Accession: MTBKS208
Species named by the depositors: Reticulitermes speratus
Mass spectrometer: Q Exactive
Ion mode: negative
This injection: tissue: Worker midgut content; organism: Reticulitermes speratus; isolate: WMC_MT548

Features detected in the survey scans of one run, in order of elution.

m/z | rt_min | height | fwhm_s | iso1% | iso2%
490.8073 | 16.67 | 1.6e4 | 11 | - | -
694.4294 | 16.69 | 2.4e4 | 47 | - | -
280.9082 | 16.69 | 1.4e4 | 85 | - | -
337.9162 | 16.69 | 1.3e4 | 42 | - | -
384.8836 | 16.72 | 1.7e4 | 28 | - | -
489.8275 | 16.74 | 1.7e4 | 51 | - | -
348.9395 | 16.74 | 1.4e4 | 54 | - | -
489.2783 | 16.77 | 2.3e4 | 10 | - | -
648.3876 | 16.77 | 2.2e4 | 8 | - | -
299.9601 | 16.77 | 1.8e4 | 136 | - | -
297.8270 | 16.77 | 1.6e4 | 12 | - | -
331.2309 | 16.77 | 1.5e4 | 11 | - | -
468.8172 | 16.77 | 1.4e4 | 20 | - | -
301.9341 | 16.77 | 1.4e4 | 32 | - | -
385.8338 | 16.77 | 1.4e4 | 26 | - | -
487.8092 | 16.77 | 1.3e4 | 11 | - | -
408.8602 | 16.77 | 1.3e4 | 40 | - | -
685.4010 | 16.80 | 3.7e4 | 7 | - | -
502.8577 | 16.80 | 1.3e4 | 20 | - | -
310.8797 | 16.83 | 1.6e4 | 22 | - | -
231.8707 | 16.83 | 1.4e4 | 198 | - | -
410.9343 | 16.83 | 1.3e4 | 25 | - | -
348.9134 | 16.85 | 2.0e4 | 131 | - | -
380.8994 | 16.85 | 1.5e4 | 68 | - | -
325.8534 | 16.85 | 1.5e4 | 73 | - | -
533.8064 | 16.88 | 2.1e4 | 35 | - | -
336.8796 | 16.92 | 1.8e4 | 30 | - | -
244.9851 | 16.92 | 1.4e4 | 8 | - | -
346.9242 | 16.92 | 1.3e4 | 33 | - | -
337.9520 | 16.95 | 1.6e4 | 49 | - | -
410.3269 | 16.97 | 1.4e4 | 8 | - | -
374.8949 | 17.00 | 1.3e4 | 20 | - | -
418.8450 | 17.00 | 1.3e4 | 39 | - | -
392.8692 | 17.02 | 1.8e4 | 69 | - | -
430.8852 | 17.02 | 1.6e4 | 10 | - | -
473.8373 | 17.02 | 1.5e4 | 45 | - | -
331.8616 | 17.02 | 1.4e4 | 61 | - | -
546.8393 | 17.02 | 1.3e4 | 26 | - | -
363.9036 | 17.02 | 1.3e4 | 11 | - | -
364.8867 | 17.02 | 1.3e4 | 26 | - | -
660.7089 | 17.05 | 2.0e4 | 76 | - | -
698.9101 | 17.05 | 1.8e4 | 65 | - | -
382.8846 | 17.05 | 1.7e4 | 28 | - | -
592.8359 | 17.05 | 1.6e4 | 49 | - | -
523.7742 | 17.05 | 1.4e4 | 12 | - | -
440.7912 | 17.05 | 1.3e4 | 29 | - | -
294.9146 | 17.05 | 1.3e4 | 38 | - | -
257.9593 | 17.10 | 2.1e4 | 71 | - | -
349.9441 | 17.10 | 1.5e4 | 56 | - | -
514.3855 | 17.10 | 1.4e4 | 7 | - | -
453.8569 | 17.10 | 1.4e4 | 22 | - | -
259.0222 | 17.10 | 1.4e4 | 45 | - | -
294.8849 | 17.10 | 1.3e4 | 55 | - | -
384.0541 | 17.10 | 1.3e4 | 59 | - | -
424.8674 | 17.13 | 2.2e4 | 51 | - | -
606.3771 | 17.13 | 1.9e4 | 51 | - | -
435.8929 | 17.13 | 1.7e4 | 25 | - | -
439.8141 | 17.13 | 1.7e4 | 38 | - | -
279.8567 | 17.16 | 1.8e4 | 34 | - | -
459.3322 | 17.16 | 1.3e4 | 14 | - | -
378.9070 | 17.20 | 1.7e4 | 122 | - | -
445.8318 | 17.20 | 1.5e4 | 46 | - | -
306.9089 | 17.20 | 1.4e4 | 109 | - | -
374.8459 | 17.23 | 1.7e4 | 14 | - | -
606.0736 | 17.23 | 1.6e4 | 27 | - | -
442.8823 | 17.23 | 1.5e4 | 12 | - | -
252.9963 | 17.25 | 1.9e4 | 24 | - | -
393.8304 | 17.25 | 1.4e4 | 20 | - | -
533.8060 | 17.28 | 1.8e4 | 36 | - | -
381.8591 | 17.28 | 1.6e4 | 22 | - | -
485.8384 | 17.28 | 1.5e4 | 33 | - | -
410.8118 | 17.28 | 1.4e4 | 113 | - | -
508.7779 | 17.28 | 1.4e4 | 14 | - | -
342.0072 | 17.28 | 1.3e4 | 8 | - | -
414.8770 | 17.28 | 1.3e4 | 19 | - | -
343.0447 | 17.28 | 1.3e4 | 19 | - | -
410.9343 | 17.28 | 1.3e4 | 24 | - | -
336.8583 | 17.31 | 3.9e4 | 21 | - | -
586.8190 | 17.31 | 1.5e4 | 10 | - | -
753.4756 | 17.31 | 1.4e4 | 26 | - | -
430.8852 | 17.31 | 1.4e4 | 8 | - | -
426.8374 | 17.31 | 1.3e4 | 44 | - | -
459.8042 | 17.31 | 1.3e4 | 20 | - | -
488.8778 | 17.34 | 1.8e4 | 50 | - | -
371.8494 | 17.34 | 1.8e4 | 81 | - | -
385.8337 | 17.34 | 1.5e4 | 38 | - | -
393.8409 | 17.34 | 1.3e4 | 13 | - | -
572.7895 | 17.39 | 1.7e4 | 51 | - | -
343.8935 | 17.39 | 1.6e4 | 22 | - | -
401.8819 | 17.39 | 1.3e4 | 36 | - | -
343.1239 | 17.42 | 1.4e4 | 124 | - | -
721.4485 | 17.44 | 3.5e4 | 48 | - | -
752.4719 | 17.44 | 3.1e4 | 52 | - | -
489.8276 | 17.44 | 2.0e4 | 32 | - | -
346.9240 | 17.44 | 1.6e4 | 121 | - | -
634.7593 | 17.44 | 1.5e4 | 22 | - | -
547.1534 | 17.44 | 1.3e4 | 12 | - | -
432.8199 | 17.44 | 1.3e4 | 42 | - | -
508.8740 | 17.48 | 2.2e4 | 24 | - | -
475.8097 | 17.48 | 1.6e4 | 44 | - | -
